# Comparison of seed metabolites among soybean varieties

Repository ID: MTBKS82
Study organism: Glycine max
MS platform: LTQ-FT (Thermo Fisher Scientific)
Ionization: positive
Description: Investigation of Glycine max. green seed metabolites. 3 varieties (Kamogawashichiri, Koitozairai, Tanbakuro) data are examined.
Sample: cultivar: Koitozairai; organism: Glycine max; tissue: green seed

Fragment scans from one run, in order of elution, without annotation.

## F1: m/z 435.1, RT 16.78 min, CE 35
297.2 / 10; 389.1 / 48; 390.2 / 9; 407.2 / 4; 417.0 / 100; 418.0 / 17

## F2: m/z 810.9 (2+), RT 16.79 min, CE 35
665.8 / 12; 666.6 / 10; 679.8 / 33; 680.4 / 28; 681.2 / 8; 722.6 / 12; 727.7 / 4; 728.5 / 4; 736.6 / 100; 737.6 / 18; 788.2 / 19; 793.3 / 8; 994.5 / 4; 1065.6 / 7; 1164.6 / 22; 1165.6 / 12; 1221.7 / 9; 1222.7 / 6

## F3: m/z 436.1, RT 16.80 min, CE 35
297.1 / 7; 389.2 / 38; 390.2 / 10; 407.1 / 5; 417.1 / 100; 418.0 / 19

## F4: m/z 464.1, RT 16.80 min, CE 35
155.1 / 7; 181.2 / 14; 199.1 / 62; 223.3 / 19; 231.1 / 23; 248.1 / 10; 249.0 / 24; 266.2 / 12; 289.1 / 52; 290.0 / 7; 307.1 / 7; 392.9 / 79; 394.1 / 8; 410.9 / 44; 428.4 / 27; 429.1 / 100; 430.1 / 13; 446.7 / 58

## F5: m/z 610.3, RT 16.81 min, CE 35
195.1 / 14; 236.3 / 7; 348.3 / 4; 365.4 / 8; 366.4 / 5; 368.2 / 12; 397.2 / 100; 398.4 / 27; 436.1 / 16; 448.2 / 90; 449.2 / 20; 450.3 / 4; 577.3 / 23; 578.3 / 9; 591.3 / 3

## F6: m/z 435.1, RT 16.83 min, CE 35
297.1 / 11; 389.1 / 53; 390.1 / 12; 407.1 / 5; 417.1 / 100; 418.1 / 15

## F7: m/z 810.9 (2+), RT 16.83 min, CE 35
666.2 / 11; 667.1 / 4; 680.1 / 53; 681.0 / 12; 722.7 / 11; 728.2 / 4; 736.6 / 100; 737.6 / 25; 787.8 / 10; 788.7 / 13; 793.2 / 6; 994.5 / 4; 1065.5 / 6; 1164.5 / 18; 1165.6 / 11; 1166.7 / 4; 1221.6 / 7; 1222.6 / 6

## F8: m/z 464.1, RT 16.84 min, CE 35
155.1 / 7; 181.1 / 8; 199.2 / 43; 223.1 / 9; 230.4 / 6; 231.2 / 16; 248.3 / 10; 249.1 / 19; 266.0 / 8; 289.1 / 36; 290.1 / 6; 392.9 / 51; 394.0 / 6; 410.9 / 35; 428.9 / 100; 430.1 / 12; 445.9 / 6; 446.7 / 37

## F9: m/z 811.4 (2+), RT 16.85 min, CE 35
666.0 / 16; 680.2 / 55; 681.0 / 8; 722.7 / 14; 727.7 / 6; 736.6 / 100; 737.6 / 21; 788.1 / 16; 789.2 / 5; 793.6 / 6; 994.5 / 5; 1065.6 / 8; 1066.6 / 5; 1164.6 / 19; 1165.6 / 9; 1166.6 / 4; 1221.7 / 7; 1222.7 / 4

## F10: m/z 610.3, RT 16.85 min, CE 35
195.1 / 17; 236.3 / 8; 365.2 / 14; 366.3 / 5; 368.3 / 9; 395.4 / 5; 396.4 / 7; 397.3 / 100; 398.3 / 22; 436.2 / 14; 448.3 / 92; 449.4 / 21; 577.3 / 23; 578.3 / 8; 591.5 / 3; 592.3 / 4

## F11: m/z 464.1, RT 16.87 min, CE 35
140.2 / 6; 181.2 / 8; 199.1 / 51; 200.2 / 4; 223.2 / 15; 231.0 / 24; 248.1 / 5; 248.8 / 22; 266.2 / 10; 289.2 / 41; 290.1 / 5; 392.9 / 53; 394.0 / 6; 410.9 / 37; 412.0 / 4; 428.9 / 100; 430.1 / 12; 446.7 / 44

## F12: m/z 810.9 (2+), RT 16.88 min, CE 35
665.9 / 10; 666.7 / 12; 679.8 / 29; 680.5 / 41; 722.5 / 15; 727.8 / 5; 736.7 / 100; 737.7 / 18; 788.1 / 15; 793.6 / 8; 994.6 / 4; 1065.5 / 7; 1066.6 / 5; 1164.6 / 20; 1165.6 / 9; 1166.6 / 4; 1221.7 / 9; 1222.7 / 6

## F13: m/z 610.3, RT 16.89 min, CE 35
195.2 / 15; 236.3 / 6; 365.3 / 14; 366.3 / 4; 368.3 / 9; 369.3 / 3; 397.3 / 96; 398.3 / 24; 399.4 / 3; 436.3 / 14; 437.4 / 3; 448.3 / 100; 449.3 / 23; 577.3 / 26; 578.3 / 8

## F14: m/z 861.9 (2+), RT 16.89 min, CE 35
645.2 / 23; 701.2 / 16; 704.6 / 33; 710.3 / 12; 729.7 / 15; 739.0 / 100; 740.1 / 17; 758.8 / 14; 767.7 / 24; 768.6 / 23; 807.0 / 14; 811.2 / 14; 812.3 / 17; 813.2 / 16; 815.8 / 25; 824.5 / 47; 826.6 / 13; 1476.7 / 16

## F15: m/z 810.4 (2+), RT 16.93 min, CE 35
666.0 / 21; 680.1 / 50; 681.1 / 10; 722.6 / 14; 727.8 / 7; 736.6 / 100; 737.6 / 16; 788.1 / 16; 789.1 / 6; 793.2 / 8; 794.1 / 5; 994.5 / 5; 1065.6 / 9; 1066.5 / 5; 1164.6 / 21; 1165.6 / 11; 1221.6 / 7; 1222.6 / 7

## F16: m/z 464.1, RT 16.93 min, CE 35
155.2 / 12; 181.2 / 10; 199.1 / 63; 223.2 / 21; 230.9 / 17; 248.3 / 7; 249.1 / 23; 266.2 / 12; 289.1 / 46; 307.0 / 11; 392.9 / 52; 394.0 / 8; 410.4 / 9; 411.2 / 32; 428.9 / 100; 430.0 / 16; 445.8 / 10; 446.8 / 49

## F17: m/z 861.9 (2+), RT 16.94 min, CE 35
651.7 / 44; 669.4 / 86; 687.9 / 32; 704.3 / 33; 705.0 / 31; 729.9 / 51; 730.9 / 35; 738.9 / 90; 739.5 / 100; 750.3 / 34; 759.4 / 50; 768.1 / 67; 815.3 / 66; 816.7 / 66; 824.4 / 64; 825.1 / 37; 1288.6 / 38; 1518.8 / 30

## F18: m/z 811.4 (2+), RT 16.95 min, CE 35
665.8 / 18; 666.6 / 19; 679.8 / 54; 680.5 / 49; 681.6 / 9; 722.7 / 27; 736.4 / 100; 737.1 / 100; 738.1 / 7; 788.1 / 26; 793.2 / 13; 794.1 / 9; 1065.5 / 14; 1066.7 / 8; 1164.6 / 28; 1165.5 / 16; 1221.6 / 12; 1222.6 / 10

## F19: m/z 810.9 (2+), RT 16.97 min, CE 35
666.1 / 14; 679.8 / 38; 680.5 / 26; 681.3 / 10; 722.7 / 17; 723.5 / 6; 727.9 / 8; 736.6 / 100; 737.6 / 18; 788.2 / 19; 789.0 / 6; 793.7 / 11; 1065.6 / 11; 1066.6 / 5; 1164.6 / 21; 1165.7 / 13; 1221.5 / 9; 1222.6 / 7

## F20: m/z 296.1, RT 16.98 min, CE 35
120.1 / 21; 166.1 / 100; 167.1 / 9; 278.2 / 7

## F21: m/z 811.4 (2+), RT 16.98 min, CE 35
666.1 / 14; 667.1 / 5; 680.1 / 68; 681.0 / 12; 722.7 / 14; 736.7 / 100; 737.6 / 24; 788.2 / 16; 788.9 / 4; 793.3 / 7; 994.5 / 5; 1065.5 / 7; 1066.5 / 5; 1164.6 / 18; 1165.6 / 12; 1166.5 / 4; 1221.6 / 9; 1222.6 / 5

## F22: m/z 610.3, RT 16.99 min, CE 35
195.1 / 14; 236.2 / 7; 365.3 / 14; 366.3 / 6; 368.3 / 7; 395.5 / 4; 397.2 / 100; 398.3 / 23; 436.3 / 11; 448.2 / 88; 449.3 / 22; 450.3 / 4; 577.3 / 23; 578.3 / 9; 592.2 / 4

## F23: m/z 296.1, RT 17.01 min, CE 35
120.1 / 21; 166.1 / 100; 167.1 / 10; 278.1 / 7

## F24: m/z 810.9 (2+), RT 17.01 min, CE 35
666.2 / 24; 680.1 / 46; 681.1 / 13; 722.6 / 12; 727.8 / 6; 728.5 / 5; 736.6 / 100; 737.6 / 16; 788.2 / 16; 789.1 / 6; 793.2 / 6; 994.6 / 4; 1065.5 / 6; 1066.5 / 5; 1164.6 / 17; 1165.6 / 9; 1221.7 / 10; 1222.7 / 4

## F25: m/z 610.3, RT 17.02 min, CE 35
195.2 / 14; 236.3 / 7; 365.2 / 14; 366.2 / 5; 368.1 / 14; 395.3 / 3; 396.6 / 14; 397.3 / 100; 398.2 / 24; 399.3 / 5; 436.2 / 14; 448.3 / 87; 449.3 / 22; 450.3 / 4; 577.3 / 26; 578.4 / 8

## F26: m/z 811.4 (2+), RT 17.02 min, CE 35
666.1 / 16; 680.1 / 56; 681.0 / 14; 722.7 / 16; 727.7 / 5; 736.6 / 100; 737.6 / 22; 788.2 / 18; 789.3 / 7; 793.2 / 9; 994.5 / 7; 1065.5 / 8; 1066.5 / 4; 1164.6 / 20; 1165.7 / 10; 1166.6 / 4; 1221.6 / 6; 1222.7 / 4

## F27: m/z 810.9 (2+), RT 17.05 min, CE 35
666.2 / 18; 679.8 / 40; 680.6 / 37; 681.5 / 5; 722.7 / 15; 728.4 / 5; 736.6 / 100; 737.6 / 23; 788.1 / 24; 793.1 / 5; 794.0 / 4; 994.5 / 4; 1065.5 / 10; 1066.6 / 7; 1164.6 / 21; 1165.6 / 11; 1221.7 / 12; 1222.6 / 6

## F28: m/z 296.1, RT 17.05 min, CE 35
120.1 / 21; 166.1 / 100; 167.2 / 9; 278.2 / 6

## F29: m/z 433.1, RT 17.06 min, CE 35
127.0 / 100; 145.1 / 4; 163.2 / 4; 270.9 / 5; 289.1 / 7; 307.0 / 5

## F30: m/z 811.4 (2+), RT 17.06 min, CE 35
666.1 / 16; 679.8 / 31; 680.4 / 29; 681.1 / 9; 722.6 / 16; 727.7 / 7; 736.6 / 100; 737.6 / 18; 787.8 / 11; 788.7 / 9; 793.2 / 6; 994.5 / 5; 1065.6 / 6; 1066.5 / 4; 1164.6 / 18; 1165.6 / 9; 1221.7 / 6; 1222.6 / 7

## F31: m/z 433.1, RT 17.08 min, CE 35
127.0 / 100; 128.1 / 4; 145.1 / 5; 163.0 / 4; 271.0 / 4; 289.0 / 6; 307.0 / 4

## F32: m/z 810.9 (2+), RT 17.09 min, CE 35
665.8 / 17; 666.6 / 15; 679.8 / 67; 680.6 / 53; 722.7 / 35; 727.7 / 10; 736.4 / 100; 737.1 / 84; 738.0 / 9; 788.2 / 24; 789.1 / 10; 793.2 / 12; 1065.5 / 11; 1066.5 / 10; 1164.6 / 28; 1165.6 / 19; 1166.5 / 7; 1221.6 / 15

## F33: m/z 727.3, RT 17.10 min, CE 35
278.2 / 5; 295.2 / 100; 433.0 / 10

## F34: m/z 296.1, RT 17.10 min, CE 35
120.0 / 20; 166.1 / 100; 167.1 / 10; 278.2 / 6

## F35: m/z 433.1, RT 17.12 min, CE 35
127.1 / 100; 145.0 / 5; 163.0 / 4; 271.0 / 3; 289.1 / 6; 307.1 / 7

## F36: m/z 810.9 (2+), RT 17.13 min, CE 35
308.2 / 4; 666.0 / 15; 666.9 / 5; 680.2 / 56; 681.1 / 12; 722.6 / 11; 736.6 / 100; 737.5 / 18; 788.2 / 15; 793.0 / 7; 794.1 / 4; 994.6 / 4; 1065.5 / 8; 1066.6 / 6; 1164.6 / 20; 1165.6 / 13; 1221.6 / 5; 1222.6 / 5

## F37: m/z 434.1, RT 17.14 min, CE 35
127.0 / 100; 128.1 / 6; 145.1 / 4; 163.0 / 6; 270.9 / 4; 288.9 / 10; 307.0 / 8

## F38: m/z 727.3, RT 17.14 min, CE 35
278.3 / 4; 295.3 / 100; 433.3 / 8; 484.0 / 7; 651.5 / 6; 676.1 / 5; 707.6 / 3

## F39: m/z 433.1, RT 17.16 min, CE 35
127.0 / 100; 145.0 / 4; 162.9 / 6; 271.0 / 4; 289.0 / 9; 307.1 / 6

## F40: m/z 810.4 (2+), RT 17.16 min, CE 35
665.8 / 16; 666.6 / 16; 680.1 / 100; 681.1 / 13; 722.6 / 18; 723.4 / 11; 727.6 / 9; 736.5 / 97; 737.1 / 86; 738.1 / 9; 787.9 / 17; 788.5 / 18; 793.6 / 12; 1065.6 / 15; 1164.6 / 36; 1165.6 / 20; 1221.6 / 15; 1222.6 / 10

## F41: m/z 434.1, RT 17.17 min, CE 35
127.0 / 100; 128.0 / 6; 163.0 / 6; 270.9 / 3; 289.0 / 7; 307.0 / 7

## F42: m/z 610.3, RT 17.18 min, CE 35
195.1 / 21; 224.3 / 4; 236.2 / 8; 336.2 / 4; 365.3 / 12; 366.3 / 3; 368.3 / 9; 369.3 / 4; 397.3 / 100; 398.4 / 26; 399.3 / 3; 434.4 / 4; 436.3 / 14; 448.2 / 96; 449.3 / 23; 450.3 / 4; 577.3 / 26; 578.3 / 8

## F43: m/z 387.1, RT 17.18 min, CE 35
177.1 / 7; 189.0 / 5; 205.2 / 9; 229.1 / 4; 247.2 / 10; 333.0 / 67; 350.4 / 5; 351.1 / 31; 365.5 / 5; 368.1 / 13; 369.1 / 100; 370.2 / 4

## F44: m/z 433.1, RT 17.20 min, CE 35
127.0 / 100; 128.1 / 4; 145.0 / 3; 163.1 / 3; 270.9 / 6; 288.9 / 5; 307.0 / 6; 415.1 / 3

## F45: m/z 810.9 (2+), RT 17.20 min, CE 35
665.9 / 11; 666.7 / 7; 680.1 / 58; 681.1 / 11; 722.7 / 13; 723.7 / 6; 727.7 / 6; 736.7 / 100; 737.6 / 23; 788.2 / 15; 789.1 / 4; 793.5 / 12; 1065.5 / 9; 1066.6 / 5; 1164.6 / 19; 1165.6 / 11; 1221.6 / 6; 1222.7 / 8

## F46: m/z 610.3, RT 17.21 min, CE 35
195.1 / 15; 236.2 / 8; 365.3 / 14; 366.3 / 6; 368.3 / 9; 395.3 / 4; 397.2 / 98; 398.2 / 29; 399.4 / 5; 434.4 / 3; 436.2 / 14; 437.3 / 3; 448.3 / 100; 449.3 / 26; 450.4 / 3; 577.3 / 25; 578.4 / 8; 592.4 / 5

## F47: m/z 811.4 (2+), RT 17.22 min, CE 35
666.1 / 26; 680.1 / 96; 681.1 / 22; 722.6 / 27; 736.4 / 100; 737.1 / 95; 738.1 / 8; 787.8 / 18; 788.4 / 16; 793.2 / 8; 793.9 / 6; 994.6 / 9; 1065.6 / 13; 1066.7 / 7; 1164.6 / 33; 1165.6 / 19; 1221.6 / 14; 1222.7 / 6

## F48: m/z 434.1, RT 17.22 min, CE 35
127.1 / 100; 128.1 / 7; 145.1 / 5; 163.1 / 4; 289.0 / 6; 307.0 / 9; 380.9 / 10; 416.7 / 7

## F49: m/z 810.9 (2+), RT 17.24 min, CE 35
666.1 / 17; 667.1 / 4; 680.1 / 63; 681.0 / 7; 722.7 / 19; 727.6 / 4; 736.6 / 100; 737.6 / 20; 788.3 / 18; 789.0 / 4; 793.2 / 7; 994.5 / 4; 1065.5 / 9; 1066.6 / 4; 1164.6 / 19; 1165.6 / 12; 1221.7 / 8; 1222.7 / 5

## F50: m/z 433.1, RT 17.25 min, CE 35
127.1 / 100; 128.2 / 5; 163.0 / 6; 209.3 / 3; 231.0 / 3; 271.0 / 4; 288.9 / 11; 307.1 / 6; 363.2 / 6; 380.8 / 10; 416.6 / 9

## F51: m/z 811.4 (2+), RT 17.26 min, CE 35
666.1 / 15; 667.0 / 5; 680.1 / 57; 681.1 / 11; 722.6 / 16; 727.6 / 5; 728.4 / 3; 736.7 / 100; 737.6 / 22; 788.2 / 15; 793.1 / 6; 994.5 / 4; 1065.4 / 8; 1164.7 / 17; 1165.6 / 10; 1166.6 / 4; 1221.6 / 9; 1222.6 / 5

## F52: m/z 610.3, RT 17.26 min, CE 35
195.1 / 14; 236.2 / 7; 365.3 / 13; 366.2 / 4; 368.3 / 7; 395.1 / 3; 396.5 / 7; 397.3 / 93; 398.3 / 25; 399.3 / 4; 436.2 / 16; 448.3 / 100; 449.4 / 22; 450.4 / 5; 577.3 / 23; 578.3 / 8

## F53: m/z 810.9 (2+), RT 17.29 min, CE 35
665.9 / 8; 666.8 / 10; 680.1 / 61; 681.1 / 12; 722.4 / 8; 723.2 / 8; 727.7 / 6; 736.6 / 100; 737.6 / 22; 788.2 / 21; 793.1 / 7; 794.1 / 5; 1065.6 / 10; 1066.6 / 5; 1164.6 / 18; 1165.6 / 11; 1221.7 / 8; 1222.7 / 5

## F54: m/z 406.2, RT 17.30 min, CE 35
131.1 / 9; 191.2 / 4; 209.1 / 100; 227.1 / 5

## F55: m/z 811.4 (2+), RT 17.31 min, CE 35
665.9 / 10; 666.5 / 10; 679.8 / 28; 680.6 / 35; 681.6 / 5; 722.7 / 16; 723.7 / 5; 727.7 / 5; 736.6 / 100; 737.5 / 22; 788.1 / 13; 789.2 / 6; 994.6 / 5; 1065.5 / 6; 1164.6 / 19; 1165.6 / 8; 1221.7 / 8; 1222.7 / 6

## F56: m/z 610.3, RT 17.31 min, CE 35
195.1 / 14; 236.2 / 7; 365.3 / 12; 366.4 / 3; 368.3 / 9; 395.4 / 4; 397.2 / 100; 398.3 / 23; 399.3 / 4; 436.3 / 14; 448.3 / 91; 449.4 / 22; 450.3 / 5; 577.3 / 25; 578.3 / 7; 592.3 / 4

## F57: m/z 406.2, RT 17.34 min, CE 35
131.1 / 8; 191.2 / 5; 209.1 / 100; 227.2 / 10

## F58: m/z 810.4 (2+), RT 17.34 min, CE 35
666.0 / 24; 666.6 / 14; 679.9 / 63; 680.5 / 49; 681.5 / 8; 722.6 / 22; 728.0 / 7; 736.4 / 100; 737.1 / 99; 788.2 / 28; 789.0 / 7; 793.1 / 8; 793.9 / 10; 1065.6 / 17; 1164.6 / 24; 1165.5 / 18; 1221.6 / 15; 1222.6 / 12

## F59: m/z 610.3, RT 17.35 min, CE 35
174.2 / 3; 195.2 / 18; 236.2 / 8; 365.2 / 14; 366.2 / 4; 368.4 / 13; 396.6 / 12; 397.3 / 100; 398.3 / 28; 399.3 / 4; 436.2 / 14; 437.2 / 3; 448.3 / 98; 449.3 / 25; 450.4 / 4; 577.3 / 22; 578.4 / 10; 592.3 / 4

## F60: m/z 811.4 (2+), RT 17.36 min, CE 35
665.9 / 14; 679.8 / 27; 680.5 / 27; 722.7 / 19; 723.5 / 5; 727.8 / 6; 736.6 / 100; 737.6 / 19; 787.8 / 9; 788.6 / 11; 789.7 / 4; 794.2 / 4; 1065.6 / 7; 1067.7 / 4; 1164.6 / 16; 1165.6 / 11; 1221.6 / 8; 1222.7 / 6

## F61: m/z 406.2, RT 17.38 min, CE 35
131.1 / 9; 191.1 / 5; 209.1 / 100; 227.2 / 20

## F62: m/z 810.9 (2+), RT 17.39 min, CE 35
666.2 / 38; 680.1 / 100; 681.1 / 29; 722.7 / 24; 727.8 / 7; 736.4 / 94; 737.1 / 96; 738.0 / 14; 788.2 / 31; 793.6 / 8; 994.6 / 7; 1065.5 / 13; 1066.5 / 10; 1164.6 / 31; 1165.6 / 23; 1166.6 / 7; 1221.6 / 13; 1222.6 / 11

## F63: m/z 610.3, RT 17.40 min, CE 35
195.2 / 17; 224.2 / 3; 236.3 / 9; 365.2 / 17; 366.2 / 5; 368.2 / 12; 395.4 / 3; 397.2 / 100; 398.2 / 19; 399.2 / 3; 434.3 / 4; 436.3 / 13; 448.3 / 95; 449.3 / 27; 450.2 / 5; 577.3 / 25; 578.4 / 6; 591.4 / 5

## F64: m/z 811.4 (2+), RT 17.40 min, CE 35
665.8 / 9; 666.4 / 6; 667.2 / 4; 680.1 / 54; 681.1 / 12; 722.7 / 15; 723.7 / 4; 727.9 / 5; 736.6 / 100; 737.6 / 20; 788.1 / 16; 789.1 / 4; 793.7 / 6; 1065.6 / 6; 1164.6 / 15; 1165.6 / 9; 1221.6 / 7; 1222.6 / 5

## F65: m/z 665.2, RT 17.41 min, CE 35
255.2 / 89; 256.2 / 13; 417.2 / 7; 459.2 / 4; 503.2 / 100; 504.3 / 26; 579.2 / 4

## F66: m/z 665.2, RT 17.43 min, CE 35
255.1 / 79; 256.2 / 13; 417.1 / 10; 459.2 / 3; 503.1 / 100; 504.1 / 23

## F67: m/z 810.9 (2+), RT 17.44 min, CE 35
666.0 / 17; 679.9 / 42; 680.6 / 31; 681.5 / 4; 722.7 / 14; 723.6 / 4; 736.6 / 100; 737.4 / 12; 738.1 / 6; 787.9 / 8; 788.6 / 8; 793.7 / 8; 1065.5 / 8; 1066.5 / 5; 1164.6 / 23; 1165.6 / 11; 1221.6 / 8; 1222.7 / 7

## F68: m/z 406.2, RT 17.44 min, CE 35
131.2 / 6; 191.2 / 6; 209.1 / 100; 227.1 / 13

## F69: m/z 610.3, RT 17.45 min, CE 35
195.1 / 16; 236.2 / 6; 365.3 / 12; 366.3 / 4; 368.3 / 13; 369.3 / 3; 395.3 / 3; 397.2 / 99; 398.3 / 25; 399.3 / 3; 436.2 / 12; 448.3 / 100; 449.3 / 22; 450.3 / 4; 577.3 / 22; 578.3 / 7

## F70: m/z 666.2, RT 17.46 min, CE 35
255.2 / 70; 256.2 / 12; 417.2 / 8; 503.1 / 100; 504.2 / 23; 505.2 / 4

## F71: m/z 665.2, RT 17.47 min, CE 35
255.1 / 74; 256.1 / 12; 417.2 / 9; 459.2 / 3; 503.1 / 100; 504.2 / 19; 579.1 / 3

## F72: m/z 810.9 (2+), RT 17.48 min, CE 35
665.8 / 16; 666.7 / 19; 679.8 / 52; 680.5 / 51; 722.4 / 12; 723.2 / 11; 727.8 / 10; 736.4 / 100; 737.0 / 72; 737.7 / 23; 787.8 / 13; 788.6 / 17; 793.1 / 12; 794.1 / 9; 1065.5 / 16; 1164.6 / 28; 1165.6 / 17; 1221.6 / 13

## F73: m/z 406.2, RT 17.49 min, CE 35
131.1 / 6; 191.2 / 4; 209.1 / 100

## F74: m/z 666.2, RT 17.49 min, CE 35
255.2 / 60; 256.2 / 12; 417.2 / 6; 418.2 / 3; 503.2 / 100; 504.1 / 23; 505.2 / 4
